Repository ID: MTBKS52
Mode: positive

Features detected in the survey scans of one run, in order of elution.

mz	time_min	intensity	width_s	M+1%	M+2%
537.531	16.58	2.2e1	6	-	-
700.666	16.58	1.8e1	7	-	-
558.492	16.58	1.7e1	5	-	-
567.346	16.58	1.2e1	5	-	-
170.101	16.58	1.2e1	5	-	-
715.685	16.58	1.0e1	5	-	-
326.882	16.58	9.1e0	7	-	-
580.589	16.59	4.8e1	5	-	-
647.637	16.59	2.2e1	3	-	-
186.150	16.59	2.0e1	5	-	-
102.080	16.59	1.7e1	3	-	-
667.696	16.59	9.1e0	4	-	-
562.529	16.60	4.4e1	3	-	-
650.662	16.60	4.1e1	17	-	-
633.611	16.60	2.9e1	4	-	-
689.657	16.60	1.2e1	5	-	-
554.573	16.61	3.9e1	5	-	-
471.335	16.61	2.2e1	9	-	-
692.698	16.61	2.1e1	7	-	-
603.408	16.61	1.5e1	4	-	-
604.577	16.62	4.9e1	5	-	-
552.548	16.62	4.7e1	10	-	-
690.696	16.62	2.8e1	17	-	-
666.682	16.62	2.7e1	7	-	-
658.632	16.62	2.6e1	4	-	-
304.980	16.62	2.5e1	4	-	-
535.505	16.62	1.9e1	5	-	-
603.575	16.62	1.7e1	10	-	-
484.488	16.62	1.6e1	5	-	-
694.711	16.62	1.4e1	6	-	-
544.490	16.62	1.4e1	3	-	-
712.695	16.62	1.4e1	5	-	-
660.641	16.63	3.8e1	11	-	-
644.609	16.63	3.4e1	5	-	-
215.126	16.63	2.8e1	18	-	-
672.640	16.63	2.3e1	3	-	-
821.541	16.63	1.2e1	5	-	-
574.532	16.63	2.5e1	9	-	-
427.304	16.63	2.3e1	3	-	-
665.692	16.63	2.1e1	9	-	-
556.575	16.63	2.0e1	5	-	-
590.575	16.64	4.1e1	6	-	-
182.189	16.64	2.5e1	13	-	-
482.472	16.64	1.6e1	6	-	-
362.930	16.64	1.4e1	4	-	-
517.435	16.64	1.1e1	3	-	-
520.268	16.65	2.8e1	2	-	-
510.513	16.65	2.1e1	6	-	-
498.900	16.65	1.3e1	5	-	-
143.963	16.65	1.3e1	4	-	-
621.447	16.66	3.1e1	9	-	-
623.640	16.66	2.3e1	7	-	-
510.504	16.66	1.7e1	6	-	-
610.197	16.66	1.5e1	2	-	-
493.456	16.66	1.4e1	4	-	-
677.685	16.66	1.4e1	3	-	-
783.574	16.67	4.1e1	4	-	-
611.185	16.67	1.9e1	7	-	-
617.593	16.67	1.5e1	4	-	-
273.168	16.68	4.2e1	9	-	-
436.344	16.68	2.6e1	3	-	-
401.945	16.68	1.6e1	6	-	-
217.103	16.68	1.1e1	3	-	-
610.618	16.68	3.4e1	6	-	-
649.636	16.68	2.5e1	5	-	-
565.560	16.68	2.2e1	8	-	-
401.937	16.68	2.0e1	6	-	-
703.696	16.68	1.9e1	5	-	-
601.541	16.68	1.4e1	6	-	-
158.966	16.69	3.7e1	17	-	-
567.572	16.69	3.3e1	14	-	-
522.499	16.69	3.2e1	9	-	-
680.686	16.69	2.7e1	4	-	-
628.579	16.69	2.6e1	4	-	-
182.194	16.69	2.4e1	6	-	-
557.478	16.69	1.8e1	8	-	-
533.477	16.69	1.7e1	4	-	-
583.613	16.69	1.7e1	4	-	-
573.519	16.69	1.4e1	5	-	-
530.450	16.69	1.3e1	7	-	-
559.386	16.69	1.3e1	6	-	-
682.620	16.69	1.2e1	4	-	-
470.464	16.69	1.1e1	9	-	-
630.603	16.70	3.5e1	21	-	-
656.611	16.70	2.6e1	5	-	-
532.484	16.70	2.3e1	4	-	-
647.631	16.70	2.3e1	3	-	-
572.511	16.70	2.1e1	3	-	-
626.647	16.70	2.1e1	3	-	-
586.530	16.70	2.0e1	13	-	-
691.686	16.70	1.9e1	8	-	-
645.615	16.70	1.6e1	6	-	-
545.486	16.70	1.2e1	9	-	-
112.109	16.70	1.1e1	7	-	-
574.542	16.71	3.5e1	6	-	-
614.572	16.71	2.4e1	3	-	-
688.673	16.71	2.2e1	4	-	-
665.679	16.71	1.8e1	4	-	-
531.392	16.71	1.5e1	8	-	-
545.477	16.71	1.2e1	5	-	-
702.696	16.72	2.1e1	7	-	-
514.530	16.72	1.7e1	4	-	-
701.684	16.72	1.4e1	5	-	-
343.986	16.72	1.2e1	3	-	-
112.089	16.72	1.1e1	8	-	-
553.550	16.73	3.1e1	5	-	-
588.558	16.73	2.9e1	5	-	-
560.523	16.73	2.1e1	5	-	-
542.568	16.73	1.8e1	10	-	-
186.153	16.73	1.7e1	9	-	-
696.652	16.73	1.5e1	5	-	-
124.091	16.73	1.5e1	5	-	-
527.532	16.73	1.3e1	10	-	-
102.094	16.73	1.1e1	4	-	-
511.501	16.73	1.0e1	5	-	-
662.659	16.73	3.8e1	2	-	-
602.562	16.73	3.3e1	2	-	-
304.975	16.73	3.0e1	2	-	-
633.622	16.73	2.0e1	5	-	-
584.620	16.73	1.9e1	9	-	-
575.414	16.73	1.6e1	4	-	-
585.611	16.73	1.0e1	6	-	-
273.167	16.74	4.2e1	9	-	-
523.505	16.74	2.1e1	5	-	-
443.324	16.74	1.9e1	3	-	-
675.663	16.74	1.5e1	6	-	-
173.082	16.74	1.1e1	8	-	-
441.313	16.75	3.7e1	11	-	-
609.614	16.75	3.1e1	4	-	-
635.627	16.75	3.0e1	6	-	-
508.485	16.75	2.7e1	8	-	-
589.547	16.75	2.6e1	6	-	-
469.927	16.75	2.0e1	16	-	-
689.676	16.75	1.9e1	7	-	-
625.660	16.75	1.6e1	3	-	-
652.673	16.76	4.0e1	4	-	-
664.672	16.76	3.9e1	6	-	-
676.679	16.76	3.6e1	11	-	-
524.521	16.76	3.6e1	6	-	-
588.551	16.76	3.1e1	4	-	-
605.592	16.76	2.5e1	9	-	-
654.692	16.76	1.0e1	5	-	-
621.623	16.77	3.9e1	5	-	-
616.591	16.77	3.6e1	5	-	-
146.983	16.77	3.0e1	11	-	-
661.655	16.77	2.5e1	15	-	-
591.574	16.77	2.2e1	3	-	-
217.109	16.77	2.0e1	5	-	-
406.328	16.77	1.4e1	4	-	-
646.639	16.78	3.3e1	5	-	-
670.619	16.78	2.6e1	10	-	-
498.506	16.78	2.3e1	5	-	-
541.552	16.78	2.1e1	4	-	-
570.602	16.78	1.8e1	4	-	-
540.553	16.79	3.4e1	7	-	-
532.488	16.79	3.2e1	18	-	-
642.597	16.79	3.0e1	8	-	-
672.659	16.79	3.0e1	6	-	-
522.509	16.79	3.0e1	6	-	-
688.661	16.79	2.5e1	4	-	-
692.709	16.79	2.2e1	4	-	-
566.894	16.79	1.6e1	5	-	-
485.345	16.79	1.5e1	6	-	-
540.181	16.79	1.4e1	4	-	-
112.017	16.79	1.1e1	5	-	-
507.474	16.79	1.1e1	8	-	-
742.722	16.79	9.1e0	5	-	-
215.129	16.79	3.6e1	6	-	-
581.588	16.79	3.3e1	17	-	-
619.605	16.79	2.6e1	16	-	-
600.538	16.79	2.5e1	12	-	-
803.547	16.79	1.9e1	6	-	-
149.934	16.79	1.3e1	7	-	-
714.693	16.79	1.3e1	4	-	-
508.933	16.79	1.1e1	4	-	-
590.568	16.80	4.7e1	15	-	-
596.614	16.80	4.6e1	29	-	-
605.581	16.80	3.1e1	16	-	-
611.629	16.80	2.0e1	7	-	-
519.136	16.80	1.6e1	4	-	-
673.640	16.80	1.6e1	6	-	-
553.564	16.80	1.6e1	4	-	-
756.746	16.80	9.1e0	3	-	-
630.592	16.81	3.8e1	11	-	-
663.667	16.81	2.4e1	3	-	-
702.702	16.81	2.2e1	4	-	-
684.627	16.81	1.9e1	5	-	-
707.510	16.81	1.2e1	5	-	-
699.657	16.81	9.1e0	4	-	-
538.536	16.82	4.6e1	21	47	-
562.538	16.82	4.0e1	14	-	-
146.980	16.82	2.7e1	11	-	-
215.126	16.82	2.6e1	4	-	-
558.502	16.82	1.7e1	6	-	-
504.450	16.82	1.2e1	5	-	-
744.741	16.82	1.1e1	5	-	-
105.956	16.82	9.1e0	7	-	-
624.643	16.83	4.6e1	17	-	-
304.971	16.83	2.4e1	4	-	-
652.683	16.83	2.3e1	4	-	-
471.323	16.83	2.2e1	5	-	-
136.025	16.83	1.4e1	7	-	-
546.502	16.84	2.8e1	6	-	-
586.534	16.84	1.8e1	8	-	-
537.905	16.84	1.4e1	6	-	-
649.651	16.84	3.0e1	3	-	-
700.670	16.84	1.8e1	8	-	-
359.239	16.84	1.8e1	6	-	-
728.722	16.84	1.7e1	3	-	-
701.691	16.84	1.7e1	7	-	-
515.443	16.84	1.0e1	4	-	-
548.525	16.85	3.5e1	9	-	-
560.519	16.85	3.5e1	7	-	-
672.643	16.85	3.2e1	4	-	-
622.443	16.85	1.5e1	7	-	-
399.319	16.85	1.4e1	3	-	-
494.482	16.85	1.3e1	3	-	-
752.722	16.85	9.9e0	4	-	-
624.651	16.86	4.3e1	6	-	-
304.979	16.86	2.4e1	4	-	-
506.460	16.86	1.7e1	7	-	-
457.324	16.86	1.7e1	10	-	-
518.476	16.86	1.6e1	5	-	-
514.529	16.86	1.4e1	5	-	-
505.452	16.86	9.1e0	4	-	-
637.648	16.87	2.6e1	6	-	-
600.561	16.87	2.3e1	4	-	-
186.144	16.87	1.7e1	5	-	-
259.151	16.87	1.2e1	4	-	-
498.913	16.87	1.1e1	10	-	-
927.261	16.87	1.0e1	5	-	-
427.297	16.88	3.6e1	14	-	-
574.534	16.88	3.4e1	19	-	-
635.639	16.88	2.8e1	8	-	-
704.727	16.88	2.1e1	4	-	-
589.553	16.88	1.8e1	5	-	-
705.701	16.88	1.5e1	5	-	-
621.624	16.89	3.6e1	8	-	-
681.696	16.89	1.4e1	4	-	-
559.387	16.89	1.3e1	9	-	-
365.892	16.89	1.2e1	6	-	-
554.561	16.90	4.9e1	9	-	-
401.936	16.90	2.0e1	5	-	-
601.551	16.90	2.0e1	8	-	-
186.150	16.90	1.9e1	16	-	-
691.700	16.90	1.5e1	7	-	-
508.945	16.90	1.3e1	5	-	-
495.481	16.90	9.1e0	3	-	-
678.696	16.90	3.0e1	12	-	-
617.586	16.90	2.7e1	5	-	-
651.665	16.90	2.6e1	7	-	-
639.659	16.90	2.2e1	6	-	-
583.605	16.90	2.1e1	7	-	-
547.494	16.90	2.0e1	12	-	-
561.512	16.90	1.8e1	7	-	-
629.590	16.90	1.5e1	9	-	-
728.731	16.90	1.3e1	4	-	-
610.627	16.91	5.0e1	21	-	-
676.667	16.91	3.1e1	7	-	-
730.720	16.91	1.9e1	7	-	-
124.085	16.91	1.3e1	5	-	-
550.540	16.92	4.5e1	3	-	-
304.973	16.92	3.1e1	5	-	-
591.578	16.92	3.0e1	4	-	-
565.560	16.92	2.7e1	9	-	-
546.508	16.92	2.2e1	6	-	-
687.659	16.92	1.8e1	6	-	-
680.699	16.92	1.7e1	4	-	-
693.699	16.92	1.4e1	4	-	-
576.938	16.92	1.0e1	6	-	-
652.683	16.93	3.1e1	4	-	-
215.125	16.93	2.6e1	10	-	-
362.925	16.93	2.3e1	7	-	-
551.526	16.93	2.3e1	5	-	-
487.373	16.93	1.8e1	4	-	-
698.659	16.93	1.7e1	3	-	-
484.494	16.93	1.3e1	5	-	-
513.547	16.93	1.1e1	6	-	-
658.629	16.94	3.6e1	18	-	-
588.546	16.94	3.4e1	9	-	-
562.537	16.94	3.3e1	6	-	-
443.335	16.94	2.5e1	3	-	-
537.510	16.94	2.0e1	4	-	-
301.148	16.94	1.9e1	3	-	-
535.510	16.94	1.8e1	5	-	-
706.727	16.94	1.6e1	4	-	-
583.503	16.94	1.4e1	8	-	-
197.973	16.94	1.3e1	11	-	-
157.085	16.94	1.1e1	5	-	-
536.516	16.95	3.8e1	10	-	-
526.531	16.95	3.6e1	8	-	-
623.648	16.95	3.2e1	3	-	-
666.686	16.95	3.1e1	6	-	-
591.572	16.95	2.6e1	5	-	-
575.410	16.95	2.0e1	4	-	-
421.336	16.95	1.3e1	5	-	-
669.621	16.95	1.1e1	4	-	-
596.607	16.95	4.7e1	4	-	-
664.672	16.95	3.8e1	9	-	-
229.143	16.95	3.4e1	7	-	-
520.494	16.95	1.9e1	6	-	-
545.471	16.95	1.8e1	3	-	-
555.568	16.95	1.8e1	8	-	-
585.512	16.95	1.4e1	4	-	-
501.349	16.95	1.3e1	4	-	-
541.434	16.95	1.0e1	4	-	-
522.498	16.96	3.4e1	5	-	-
692.708	16.96	2.4e1	6	-	-
508.487	16.96	2.4e1	5	-	-
556.596	16.96	1.7e1	5	-	-
740.728	16.96	1.3e1	4	-	-
541.563	16.96	1.1e1	4	-	-
630.606	16.97	4.5e1	9	-	-
548.515	16.98	3.9e1	4	-	-
593.573	16.98	3.8e1	7	-	-
621.439	16.98	3.7e1	12	-	-
549.516	16.98	2.4e1	5	-	-
217.106	16.98	1.1e1	4	-	-
657.617	16.98	1.0e1	6	-	-
593.423	16.99	3.8e1	3	-	-
146.985	16.99	2.5e1	5	-	-
304.305	16.99	1.3e1	7	-	-
338.783	17.00	3.8e1	3	-	-
498.503	17.00	1.9e1	10	-	-
303.308	17.00	1.8e1	3	-	-
197.973	17.00	1.3e1	11	-	-
530.473	17.00	1.2e1	8	-	-
647.630	17.01	2.8e1	4	-	-
571.500	17.01	1.3e1	5	-	-
629.585	17.01	1.1e1	4	-	-
301.157	17.01	1.8e1	4	-	-
470.465	17.01	1.0e1	5	-	-
767.460	17.01	9.1e0	3	-	-
553.553	17.02	2.9e1	10	-	-
704.715	17.02	2.8e1	12	-	-
528.546	17.02	1.9e1	5	-	-
591.557	17.03	2.8e1	7	-	-
605.897	17.03	1.6e1	9	-	-
671.629	17.03	1.4e1	4	-	-
331.218	17.03	1.1e1	3	-	-
548.521	17.04	3.7e1	3	-	-
635.624	17.04	3.3e1	11	-	-
639.661	17.04	2.5e1	3	-	-
696.642	17.04	2.3e1	5	-	-
355.281	17.04	2.0e1	4	-	-
728.715	17.04	1.8e1	5	-	-
509.497	17.04	1.8e1	7	-	-
576.545	17.05	4.6e1	12	-	-
579.569	17.05	3.4e1	16	-	-
304.977	17.05	3.2e1	5	-	-
494.468	17.05	2.4e1	8	-	-
525.519	17.05	2.3e1	5	-	-
149.933	17.05	1.1e1	8	-	-
674.666	17.06	3.8e1	26	-	-
628.589	17.06	3.0e1	19	-	-
182.192	17.06	2.8e1	18	-	-
663.675	17.06	2.4e1	4	-	-
719.735	17.06	1.4e1	4	-	-
591.570	17.06	3.6e1	9	-	-
607.610	17.06	3.2e1	3	-	-
611.640	17.06	2.3e1	6	-	-
480.453	17.06	1.5e1	7	-	-
623.636	17.07	4.4e1	5	-	-
688.676	17.07	3.6e1	5	-	-
563.526	17.07	3.4e1	4	-	-
572.508	17.07	2.2e1	6	-	-
701.682	17.07	2.0e1	6	-	-
454.437	17.07	1.1e1	4	-	-
430.914	17.08	4.6e1	5	-	-
593.576	17.08	4.3e1	5	-	-
524.522	17.08	4.1e1	9	-	-
567.560	17.08	3.5e1	4	-	-
560.516	17.08	3.4e1	11	-	-
520.488	17.08	3.0e1	6	-	-
573.507	17.08	2.3e1	7	-	-
619.452	17.08	2.1e1	4	-	-
645.626	17.08	1.8e1	4	-	-
681.710	17.08	1.3e1	4	-	-
124.087	17.08	1.1e1	8	-	-
365.885	17.08	1.1e1	4	-	-
678.685	17.09	3.9e1	9	-	-
469.923	17.09	3.5e1	8	-	-
647.639	17.09	2.9e1	4	-	-
706.725	17.09	2.8e1	9	-	-
651.667	17.09	2.7e1	9	-	-
860.634	17.09	2.5e1	4	-	-
523.504	17.09	1.9e1	6	-	-
495.474	17.09	1.4e1	5	-	-
742.492	17.09	9.1e0	6	-	-
664.470	17.10	4.4e1	5	-	-
859.613	17.10	4.2e1	8	-	-
656.626	17.10	3.3e1	8	-	-
673.655	17.10	2.5e1	6	-	-
708.745	17.10	1.9e1	5	-	-
748.534	17.10	1.8e1	4	-	-
508.928	17.10	1.4e1	4	-	-
197.978	17.10	1.4e1	6	-	-
331.212	17.10	1.3e1	4	-	-
149.029	17.10	9.1e0	4	-	-
540.555	17.11	4.2e1	4	-	-
